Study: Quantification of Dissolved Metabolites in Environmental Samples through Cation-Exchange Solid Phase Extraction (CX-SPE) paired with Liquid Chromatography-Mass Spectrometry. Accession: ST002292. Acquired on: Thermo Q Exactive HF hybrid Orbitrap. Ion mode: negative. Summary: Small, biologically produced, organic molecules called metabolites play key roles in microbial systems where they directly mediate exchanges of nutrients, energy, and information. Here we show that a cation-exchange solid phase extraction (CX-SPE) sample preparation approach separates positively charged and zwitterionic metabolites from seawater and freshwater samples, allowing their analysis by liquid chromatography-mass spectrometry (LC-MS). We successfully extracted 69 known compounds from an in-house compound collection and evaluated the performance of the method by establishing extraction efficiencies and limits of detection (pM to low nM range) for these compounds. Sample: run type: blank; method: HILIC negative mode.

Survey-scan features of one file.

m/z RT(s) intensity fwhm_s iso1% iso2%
313.932 290 1.6e5 8 - -
339.201 290 1.2e5 38 - -
94.963 290 4.3e4 27 - -
61.116 293 1.9e5 16 - -
126.904 293 1.3e5 15 - -
61.860 293 7.9e4 7 - -
61.027 293 7.6e4 25 - -
212.017 293 7.4e4 66 - -
211.276 293 6.9e4 35 - -
108.995 293 6.1e4 13 - -
148.970 296 4.7e4 7 - -
94.996 297 4.8e4 11 - -
168.030 297 4.6e4 6 - -
111.055 298 2.1e5 6 - -
65.997 298 2.0e5 10 - -
108.019 298 1.8e5 6 - -
172.121 298 4.2e4 9 - -
159.067 299 3.4e5 7 - -
147.067 299 3.0e5 4 - -
122.035 299 2.9e5 5 - -
124.051 299 2.8e5 5 - -
134.035 299 2.8e5 6 - -
161.913 299 1.1e5 14 - -
125.035 299 1.0e5 6 - -
152.046 299 6.5e4 5 - -
221.875 300 9.5e4 16 - -
200.173 300 6.3e4 31 - -
444.199 300 5.6e4 15 - -
61.961 301 1.7e5 8 - -
326.188 301 8.2e4 9 - -
223.872 301 6.9e4 15 - -
61.005 301 6.0e4 6 - -
339.928 301 5.9e4 7 - -
183.037 302 1.4e5 14 - -
62.023 302 1.1e5 6 - -
62.013 302 1.0e5 6 - -
101.980 302 7.9e4 16 - -
227.150 303 1.2e5 22 - -
250.892 304 2.5e5 9 - -
515.174 304 1.6e5 8 - -
304.086 304 1.3e5 9 - -
61.027 304 6.5e4 10 - -
61.036 304 6.4e4 33 - -
167.053 305 1.3e5 36 - -
184.007 305 1.2e5 9 - -
339.905 305 8.8e4 81 - -
157.012 305 6.2e4 9 - -
62.013 306 1.3e5 5 - -
231.944 306 9.1e4 12 - -
88.003 306 7.6e4 5 - -
337.331 306 7.6e4 18 - -
358.055 306 7.2e4 8 - -
293.761 306 6.2e4 17 - -
162.030 306 5.3e4 12 - -
284.268 307 3.6e5 282 - -
251.032 307 1.5e5 21 - -
112.998 307 9.2e4 12 - -
178.054 307 5.9e4 8 - -
61.017 308 1.4e5 10 - -
444.200 308 6.1e4 11 - -
235.954 309 3.4e5 8 - -
201.510 309 9.5e4 27 - -
227.146 309 8.0e4 9 - -
201.069 309 5.0e4 9 - -
313.932 310 1.4e5 10 - -
187.051 310 6.3e4 16 - -
115.026 310 4.0e4 27 - -
190.001 312 3.4e5 16 19 -
90.009 312 2.2e5 6 - -
172.062 312 2.1e5 6 - -
122.035 312 2.1e5 11 - -
161.083 312 1.4e5 7 - -
93.000 312 1.4e5 14 - -
202.073 312 1.3e5 5 - -
174.078 312 1.2e5 7 - -
158.046 312 1.2e5 8 - -
119.061 312 1.2e5 6 - -
196.064 312 9.9e4 33 - -
191.094 312 9.6e4 5 - -
237.089 312 8.4e4 5 - -
199.073 312 8.4e4 6 - -
156.056 312 8.1e4 13 - -
239.106 312 7.8e4 6 - -
134.059 312 7.8e4 8 - -
227.105 312 7.1e4 7 - -
135.030 312 6.9e4 13 - -
142.040 312 6.9e4 6 - -
117.019 312 5.6e4 6 - -
148.070 312 5.6e4 17 - -
158.035 312 5.5e4 6 - -
251.105 312 5.4e4 4 - -
223.074 312 5.2e4 12 - -
390.176 313 1.3e5 14 41 -
123.067 313 1.3e5 11 - -
181.097 313 1.0e5 10 - -
136.103 313 5.8e4 11 - -
211.074 313 5.6e4 6 - -
157.086 313 5.6e4 7 - -
129.060 313 4.4e4 12 - -
93.008 313 2.0e5 6 - -
204.089 313 7.4e4 7 - -
98.035 313 6.2e4 24 - -
149.076 313 5.6e4 21 - -
164.065 313 4.9e4 9 - -
134.046 313 4.5e4 22 - -
61.027 315 5.6e4 11 - -
244.029 315 5.1e4 6 - -
126.904 316 4.3e4 18 - -
99.044 317 4.1e4 18 - -
172.121 318 8.8e4 18 - -
228.034 318 5.8e4 15 - -
103.039 319 4.4e4 16 - -
117.055 320 1.6e5 50 - -
94.962 320 4.7e4 101 - -
147.067 321 3.6e5 4 - -
148.051 321 3.5e5 5 - -
159.067 321 3.3e5 4 - -
186.078 321 2.9e5 4 - -
135.067 321 2.6e5 4 - -
123.067 321 2.4e5 4 - -
108.056 321 2.3e5 4 - -
175.062 321 2.0e5 4 - -
93.008 321 2.0e5 4 - -
149.046 321 1.9e5 4 - -
162.067 321 1.9e5 4 - -
116.024 321 1.9e5 6 - -
144.056 321 1.9e5 5 - -
198.078 321 1.8e5 4 - -
108.019 321 1.8e5 5 - -
146.072 321 1.8e5 4 - -
162.078 321 1.7e5 4 - -
172.062 321 1.7e5 4 - -
134.072 321 1.7e5 4 - -
200.094 321 1.3e5 5 - -
161.046 321 1.3e5 4 - -
202.073 321 1.2e5 6 - -
225.089 321 1.2e5 7 - -
135.055 321 1.2e5 5 - -
173.046 321 1.1e5 14 - -
76.987 321 1.0e5 8 - -
142.040 321 1.0e5 4 - -
210.078 321 9.1e4 5 - -
183.067 321 9.0e4 6 - -
164.082 321 8.3e4 6 - -
110.043 321 8.2e4 3 - -
93.045 321 7.6e4 12 - -
84.019 321 7.5e4 13 - -
115.029 321 7.1e4 16 - -
211.074 321 6.3e4 30 - -
137.046 321 5.8e4 12 - -
230.105 321 5.4e4 27 - -
178.062 321 4.2e4 6 - -
90.009 322 2.7e5 7 - -
89.013 322 2.0e5 4 - -
189.078 322 1.8e5 5 - -
187.062 322 1.4e5 5 - -
201.089 322 6.0e4 16 - -
141.000 324 1.3e5 6 - -
84.027 324 4.2e4 8 - -
328.156 325 4.9e4 29 - -
205.050 326 4.2e4 25 - -
135.035 326 4.1e4 11 - -
154.025 327 1.4e5 16 - -
227.057 327 5.2e4 44 - -
78.973 327 4.0e4 24 - -
114.935 328 3.3e5 7 - -
185.154 328 4.8e4 83 - -
258.045 328 4.6e4 13 - -
122.035 329 1.9e5 4 - -
125.899 329 5.0e4 43 - -
167.053 330 1.3e5 24 - -
119.024 330 9.7e4 5 - -
202.991 330 7.2e4 8 - -
215.105 330 4.2e4 7 - -
152.071 331 5.1e4 88 - -
165.041 331 4.4e4 34 - -
386.183 331 4.4e4 13 - -
421.170 332 5.0e4 40 - -
90.009 332 2.6e5 11 - -
176.057 332 4.9e4 8 - -
82.960 332 4.1e4 23 - -
61.027 333 8.2e4 29 - -
162.038 333 7.3e4 28 - -
61.004 333 7.0e4 6 - -
233.155 333 6.0e4 18 - -
166.014 333 5.2e4 80 - -
420.170 333 4.2e4 18 - -
239.140 334 1.5e5 148 - -
134.864 334 7.5e4 20 - -
167.836 334 5.5e4 41 - -
113.060 334 5.5e4 23 - -
126.904 334 4.4e4 34 - -
122.035 335 2.0e5 9 - -
208.028 335 4.1e4 22 - -
312.172 336 4.4e4 30 - -
122.071 337 7.4e4 24 - -
196.025 337 6.6e4 80 - -
288.910 337 4.7e4 81 - -
179.057 337 4.5e4 34 - -
297.154 338 9.3e4 66 - -
133.065 338 6.9e4 55 - -
188.035 338 6.4e4 37 - -
134.071 339 1.8e5 16 - -
61.116 339 1.8e5 20 - -
201.998 339 6.6e4 17 - -
84.027 339 6.0e4 13 - -
212.133 340 7.4e4 16 - -
110.939 340 5.3e4 18 - -
115.075 341 1.8e5 197 - -
132.867 341 1.1e5 84 - -
127.050 341 9.2e4 6 - -
139.050 341 5.6e4 17 - -
258.922 341 5.6e4 20 - -
225.077 341 5.5e4 34 - -
221.984 341 5.0e4 8 - -
218.105 341 4.8e4 29 - -
205.025 341 4.7e4 18 - -
110.035 342 3.4e5 13 - -
68.013 342 3.2e5 13 - -
124.051 342 2.9e5 17 - -
122.035 342 2.8e5 4 - -
66.009 342 2.3e5 13 - -
96.056 342 2.3e5 19 - -
138.066 342 2.0e5 13 - -
108.056 342 2.0e5 21 - -
177.078 342 2.0e5 14 - -
189.078 342 1.8e5 6 - -
135.067 342 1.8e5 8 - -
162.067 342 1.8e5 8 - -
173.083 342 1.7e5 14 - -
123.067 342 1.7e5 6 - -
162.078 342 1.6e5 8 - -
108.019 342 1.5e5 5 - -
160.062 342 1.5e5 4 - -
174.078 342 1.2e5 18 - -
160.051 342 1.2e5 9 - -
69.008 342 1.1e5 17 - -
216.089 342 1.1e5 19 - -
104.024 342 1.1e5 16 - -
212.878 342 6.4e4 24 - -
151.062 342 6.1e4 22 - -
146.046 342 5.6e4 5 - -
140.046 342 5.2e4 16 - -
193.073 342 5.0e4 10 - -
131.035 343 3.4e5 8 - -
147.067 343 3.3e5 8 - -
159.067 343 2.7e5 19 - -
150.067 343 2.7e5 19 - -
186.078 343 2.6e5 6 - -
143.107 343 2.1e5 106 - -
144.056 343 1.8e5 7 - -
146.071 343 1.8e5 6 - -
172.062 343 1.5e5 19 - -
149.046 343 1.5e5 8 - -
121.040 343 1.4e5 6 - -
161.083 343 1.3e5 6 - -
119.060 343 1.2e5 9 - -
190.073 343 1.1e5 6 - -
210.078 343 9.9e4 24 - -
158.046 343 8.3e4 15 - -
146.035 343 7.8e4 22 - -
152.046 343 6.4e4 12 - -
204.089 343 6.4e4 30 - -
95.060 343 6.3e4 23 - -
138.030 343 5.3e4 36 - -
137.046 343 4.9e4 19 - -
187.073 343 4.6e4 14 - -
150.030 343 4.0e4 18 - -
196.065 344 1.3e5 74 - -
201.005 344 1.0e5 17 - -
90.027 344 1.0e5 26 - -
228.089 344 8.1e4 10 - -
191.057 344 5.2e4 20 - -
265.157 344 4.3e4 25 - -
176.082 345 6.1e4 8 - -
61.003 345 5.9e4 5 - -
242.105 345 5.8e4 19 - -
230.105 345 5.6e4 6 - -
197.083 345 5.6e4 8 - -
227.105 345 5.5e4 10 - -
158.054 345 5.1e4 7 - -
255.100 345 4.5e4 5 - -
157.012 345 4.5e4 44 - -
191.009 346 1.3e5 30 - -
226.010 346 5.9e4 138 - -
101.023 347 1.1e5 55 - -
136.003 348 5.8e4 15 - -
147.031 348 4.8e4 17 - -
215.129 348 7.0e4 49 - -
221.155 348 6.5e4 45 - -
61.017 350 1.2e5 11 - -
115.003 351 5.3e4 104 - -
225.077 351 4.8e4 4 - -
197.999 351 4.5e4 30 - -
238.128 352 7.9e4 74 - -
269.104 352 4.6e4 23 - -
226.018 352 4.2e4 11 - -
120.045 353 1.0e5 26 - -
212.131 353 6.6e4 17 - -
227.141 356 5.9e4 64 - -
205.050 357 4.5e4 45 - -
82.029 359 3.5e5 20 - -
66.009 359 3.0e5 4 - -
122.035 359 2.6e5 8 - -
107.024 359 2.5e5 5 - -
111.055 359 2.4e5 14 - -
93.008 359 1.9e5 19 - -
134.071 359 1.8e5 4 - -
79.029 359 1.2e5 10 - -
160.062 359 1.0e5 15 - -
94.040 359 8.3e4 12 - -
117.019 359 7.3e4 5 - -
138.030 359 7.1e4 26 - -
260.130 359 5.0e4 86 - -
94.004 359 4.4e4 15 - -
121.059 359 4.3e4 26 - -
115.050 359 4.1e4 36 - -
107.060 360 8.0e4 21 - -
115.029 360 5.9e4 10 - -
127.076 361 5.1e4 24 - -
100.003 361 4.2e4 43 - -
69.008 363 1.3e5 9 - -
104.024 363 9.5e4 22 - -
98.035 363 6.6e4 14 - -
65.997 364 1.9e5 10 - -
110.043 364 6.7e4 10 - -
123.019 364 6.4e4 5 - -
147.067 365 3.5e5 19 - -
159.067 365 3.4e5 15 - -
124.051 365 3.3e5 19 - -
150.067 365 3.0e5 19 - -
122.035 365 2.8e5 10 - -
186.078 365 2.7e5 18 17 -
177.078 365 2.4e5 14 - -
175.062 365 2.3e5 15 - -
108.056 365 2.3e5 10 - -
144.056 365 2.2e5 23 - -
123.067 365 2.1e5 9 - -
135.067 365 2.1e5 14 - -
162.067 365 1.9e5 23 - -
162.078 365 1.9e5 10 - -
172.062 365 1.9e5 21 - -
108.019 365 1.9e5 9 - -
173.083 365 1.8e5 15 - -
149.046 365 1.8e5 9 - -
97.040 365 1.8e5 20 - -
116.024 365 1.7e5 24 - -
189.078 365 1.7e5 22 - -
121.040 365 1.7e5 10 - -
161.083 365 1.4e5 10 - -
184.062 365 1.4e5 19 - -
202.073 365 1.3e5 9 - -
119.060 365 1.3e5 9 - -
173.046 365 1.3e5 9 - -
190.073 365 1.2e5 13 - -
174.078 365 1.2e5 10 - -
133.040 365 1.1e5 24 - -
109.051 365 1.0e5 9 - -
148.062 365 9.8e4 14 - -
183.067 365 9.5e4 13 - -
146.035 365 9.5e4 24 - -
188.094 365 9.3e4 21 - -
119.024 365 9.3e4 19 - -
158.046 365 8.3e4 6 - -
164.082 365 7.9e4 14 - -
203.093 365 7.6e4 24 - -
187.073 365 7.5e4 8 - -
158.072 365 7.4e4 23 - -
149.082 365 7.2e4 8 - -
155.035 365 6.7e4 8 - -
199.073 365 6.7e4 23 - -
164.057 365 6.4e4 8 - -
176.094 365 6.4e4 8 - -
135.030 365 6.3e4 9 - -
93.020 365 5.7e4 12 - -
137.071 365 5.5e4 8 - -
205.073 365 4.9e4 18 - -
189.089 365 4.3e4 21 - -
200.057 365 4.2e4 26 - -
185.083 365 1.4e5 19 - -
89.013 365 1.3e5 23 - -
210.079 365 1.3e5 5 - -
201.078 365 1.1e5 8 - -
237.090 365 8.2e4 6 - -
228.089 365 8.0e4 24 - -
179.057 365 7.6e4 23 - -
204.089 365 7.5e4 10 - -
151.062 365 6.2e4 28 - -
117.045 365 6.0e4 26 - -
68.024 365 5.3e4 15 - -
176.082 365 5.2e4 24 - -
154.061 365 5.2e4 8 - -
182.047 365 5.1e4 8 - -
255.100 365 5.1e4 23 - -
252.101 365 5.0e4 6 - -
134.046 365 4.1e4 12 - -
61.116 366 1.8e5 23 - -
167.053 366 1.2e5 27 - -
185.046 366 7.0e4 55 - -
61.027 366 6.4e4 21 - -
